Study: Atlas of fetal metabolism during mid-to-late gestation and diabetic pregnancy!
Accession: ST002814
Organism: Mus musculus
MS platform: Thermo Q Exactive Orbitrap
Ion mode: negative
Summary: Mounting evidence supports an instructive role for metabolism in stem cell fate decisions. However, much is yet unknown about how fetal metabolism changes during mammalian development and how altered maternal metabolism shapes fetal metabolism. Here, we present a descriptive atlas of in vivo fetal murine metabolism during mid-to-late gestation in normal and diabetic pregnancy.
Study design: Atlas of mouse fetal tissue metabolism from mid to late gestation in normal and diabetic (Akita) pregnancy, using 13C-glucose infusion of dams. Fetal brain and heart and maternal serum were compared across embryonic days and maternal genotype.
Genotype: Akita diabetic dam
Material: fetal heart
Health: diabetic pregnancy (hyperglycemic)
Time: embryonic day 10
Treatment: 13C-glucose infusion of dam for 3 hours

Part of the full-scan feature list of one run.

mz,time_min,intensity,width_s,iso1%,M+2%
317.017,4.27,7.9e4,35,-,-
338.037,4.27,6.5e4,35,-,-
150.022,4.27,5.6e4,44,-,-
263.094,4.27,4.8e4,25,-,-
261.022,4.27,4.6e4,31,-,-
110.024,4.27,4.4e4,44,-,-
243.062,4.27,4.2e4,35,-,-
225.098,4.27,4.1e4,16,-,-
103.046,4.27,3.5e4,38,-,-
491.182,4.27,3.4e4,57,-,-
199.072,4.27,3.4e4,44,-,-
152.035,4.27,2.2e4,67,-,-
71.013,4.32,1.1e5,41,-,-
181.027,4.32,1.1e5,60,-,-
137.024,4.32,8.1e4,31,-,-
293.176,4.32,7.0e4,136,-,-
382.054,4.32,5.4e4,35,-,-
236.094,4.32,5.3e4,28,-,-
448.176,4.32,4.8e4,54,-,-
180.033,4.32,3.6e4,54,-,-
179.055,4.32,3.4e4,47,-,-
188.061,4.32,3.1e4,19,-,-
337.058,4.32,2.6e4,19,-,-
187.007,4.32,2.5e4,22,-,-
165.022,4.32,2.4e4,22,-,-
120.044,4.32,2.4e4,16,-,-
232.119,4.32,2.4e4,38,-,-
244.119,4.32,2.4e4,31,-,-
166.957,4.32,2.1e4,28,-,-
89.036,4.38,3.4e5,16,9,5
270.976,4.38,1.1e5,28,-,-
164.035,4.38,9.5e4,38,-,-
94.037,4.38,8.2e4,35,-,-
232.087,4.38,7.2e4,25,-,-
103.051,4.38,6.7e4,44,-,-
92.046,4.38,6.2e4,28,-,-
359.125,4.38,5.5e4,41,-,-
350.110,4.38,4.9e4,44,-,-
253.086,4.38,4.5e4,218,-,-
193.050,4.38,4.3e4,44,-,-
92.038,4.38,4.0e4,25,-,-
328.046,4.38,3.9e4,35,-,-
184.007,4.38,3.5e4,31,-,-
188.056,4.38,3.1e4,95,-,-
571.160,4.38,2.8e4,35,-,-
291.996,4.38,2.8e4,22,-,-
142.086,4.38,2.8e4,98,-,-
357.009,4.38,2.3e4,38,-,-
145.061,4.38,2.2e4,19,-,-
211.008,4.38,2.2e4,16,-,-
168.058,4.38,2.0e4,85,-,-
288.986,4.43,2.6e5,28,-,-
170.996,4.43,1.9e5,162,-,-
135.030,4.43,1.8e5,31,-,-
89.002,4.43,1.6e5,28,-,-
224.022,4.43,1.5e5,13,-,-
162.022,4.43,1.4e5,35,-,-
189.056,4.43,1.3e5,22,-,-
226.083,4.43,1.2e5,31,-,-
90.017,4.43,9.3e4,31,-,-
172.061,4.43,8.3e4,44,-,-
115.020,4.43,7.2e4,31,-,-
154.025,4.43,7.0e4,35,-,-
223.039,4.43,6.6e4,31,-,-
130.080,4.43,5.5e4,22,-,-
126.030,4.43,4.4e4,25,-,-
485.208,4.43,4.4e4,50,-,-
170.101,4.43,4.2e4,41,-,-
193.062,4.43,4.2e4,25,-,-
139.006,4.43,4.2e4,101,-,-
215.103,4.43,4.0e4,34,-,-
154.946,4.43,3.9e4,44,-,-
192.998,4.43,3.7e4,22,-,-
161.064,4.43,3.7e4,31,-,-
133.030,4.43,3.4e4,31,-,-
201.052,4.43,3.4e4,31,-,-
193.071,4.43,3.3e4,28,-,-
175.024,4.43,2.8e4,28,-,-
232.925,4.43,2.7e4,79,-,-
173.957,4.43,2.7e4,12,-,-
172.957,4.48,2.4e5,79,-,-
206.046,4.48,1.2e5,162,-,-
92.043,4.48,1.0e5,35,-,-
183.031,4.48,6.5e4,57,-,-
178.054,4.48,6.4e4,31,-,-
287.990,4.48,5.9e4,28,-,-
90.037,4.48,5.8e4,19,-,-
178.025,4.48,5.5e4,44,-,-
130.090,4.48,5.2e4,32,-,-
235.082,4.48,4.4e4,63,-,-
213.113,4.48,4.3e4,41,-,-
174.040,4.48,4.0e4,47,-,-
269.979,4.48,3.8e4,19,-,-
363.082,4.48,3.7e4,19,-,-
89.068,4.48,3.3e4,35,-,-
130.095,4.48,2.9e4,29,-,-
384.009,4.48,2.8e4,12,-,-
94.969,4.48,2.8e4,50,-,-
99.006,4.48,2.7e4,79,-,-
89.113,4.48,2.3e4,19,-,-
230.986,4.48,2.1e4,146,-,-
386.182,4.48,2.1e4,16,-,-
245.103,4.48,2.0e4,38,-,-
554.214,4.48,1.9e4,31,-,-
89.018,4.53,2.2e5,35,-,-
136.990,4.53,1.6e5,35,-,-
92.036,4.53,9.7e4,31,-,-
171.004,4.53,7.9e4,44,-,-
348.091,4.53,6.2e4,25,-,-
174.076,4.53,6.2e4,35,-,-
219.077,4.53,5.4e4,25,-,-
279.120,4.53,5.4e4,32,-,-
159.029,4.53,5.0e4,41,-,-
304.053,4.53,4.4e4,16,-,-
131.083,4.53,4.1e4,35,-,-
366.963,4.53,3.7e4,22,-,-
166.025,4.53,3.6e4,44,-,-
130.077,4.53,2.7e4,35,-,-
229.083,4.53,2.6e4,31,-,-
310.130,4.53,2.6e4,38,-,-
142.995,4.53,2.4e4,44,-,-
152.071,4.53,2.4e4,48,-,-
160.949,4.53,1.9e4,57,-,-
100.985,4.59,2.9e5,297,-,-
116.034,4.59,2.3e5,51,-,-
197.022,4.59,2.1e5,32,-,-
207.077,4.59,1.2e5,25,-,-
268.946,4.59,1.1e5,16,-,-
182.899,4.59,9.8e4,19,-,-
270.102,4.59,8.4e4,22,-,-
243.124,4.59,7.2e4,38,-,-
163.060,4.59,5.5e4,161,-,-
166.061,4.59,5.3e4,35,-,-
215.082,4.59,4.0e4,19,-,-
158.045,4.59,3.9e4,47,-,-
155.001,4.59,3.4e4,69,-,-
122.071,4.59,3.3e4,35,-,-
78.994,4.59,3.0e4,25,-,-
235.039,4.59,3.0e4,19,-,-
91.007,4.59,2.8e4,28,-,-
375.087,4.59,2.7e4,38,-,-
288.058,4.59,2.3e4,38,-,-
134.972,4.59,2.0e4,25,-,-
161.045,4.64,3.3e5,35,7,-
237.092,4.64,2.5e5,32,-,-
103.014,4.64,2.1e5,29,-,-
160.097,4.64,1.6e5,35,-,-
264.109,4.64,1.4e5,35,-,-
158.118,4.64,1.4e5,35,-,-
115.003,4.64,1.2e5,16,-,-
302.001,4.64,9.6e4,19,-,-
130.081,4.64,6.4e4,35,-,-
144.975,4.64,6.4e4,79,-,-
144.066,4.64,5.5e4,41,-,-
184.097,4.64,3.7e4,35,-,-
231.124,4.64,3.7e4,47,-,-
223.010,4.64,3.7e4,32,-,-
257.089,4.64,2.6e4,25,-,-
294.244,4.64,2.3e4,60,-,-
89.000,4.69,2.9e5,25,-,-
202.108,4.69,2.4e5,54,10,-
119.034,4.69,2.2e5,54,-,-
133.050,4.69,1.3e5,32,-,-
182.989,4.69,1.1e5,57,-,-
130.102,4.69,9.9e4,22,-,-
130.070,4.69,8.3e4,38,-,-
150.016,4.69,6.9e4,35,-,-
339.123,4.69,5.7e4,35,-,-
220.093,4.69,4.7e4,32,-,-
302.036,4.69,4.6e4,13,-,-
306.058,4.69,4.4e4,19,-,-
156.988,4.69,4.1e4,22,-,-
231.099,4.69,3.0e4,38,-,-
130.093,4.69,2.9e4,16,-,-
308.074,4.69,2.2e4,32,-,-
213.013,4.74,9.2e4,32,-,-
342.115,4.74,9.2e4,25,-,-
130.126,4.74,6.2e4,35,-,-
281.063,4.74,5.7e4,25,-,-
220.119,4.74,3.4e4,38,-,-
179.958,4.74,2.9e4,13,-,-
208.072,4.74,2.6e4,19,-,-
128.073,4.74,2.3e4,25,-,-
247.094,4.74,2.3e4,29,-,-
130.097,4.74,2.2e4,25,-,-
191.031,4.74,2.1e4,16,-,-
121.064,4.74,2.1e4,41,-,-
161.008,4.74,2.1e4,19,-,-
128.038,4.74,1.9e4,26,-,-
280.079,4.80,1.6e5,22,13,-
226.068,4.80,1.3e5,29,-,-
328.100,4.80,1.1e5,13,-,-
300.120,4.80,5.9e4,29,-,-
196.072,4.80,5.0e4,35,-,-
123.988,4.80,4.7e4,25,-,-
236.980,4.80,4.3e4,19,-,-
310.097,4.80,4.1e4,41,-,-
130.066,4.80,3.8e4,35,-,-
209.949,4.80,3.2e4,13,-,-
184.952,4.80,3.1e4,22,-,-
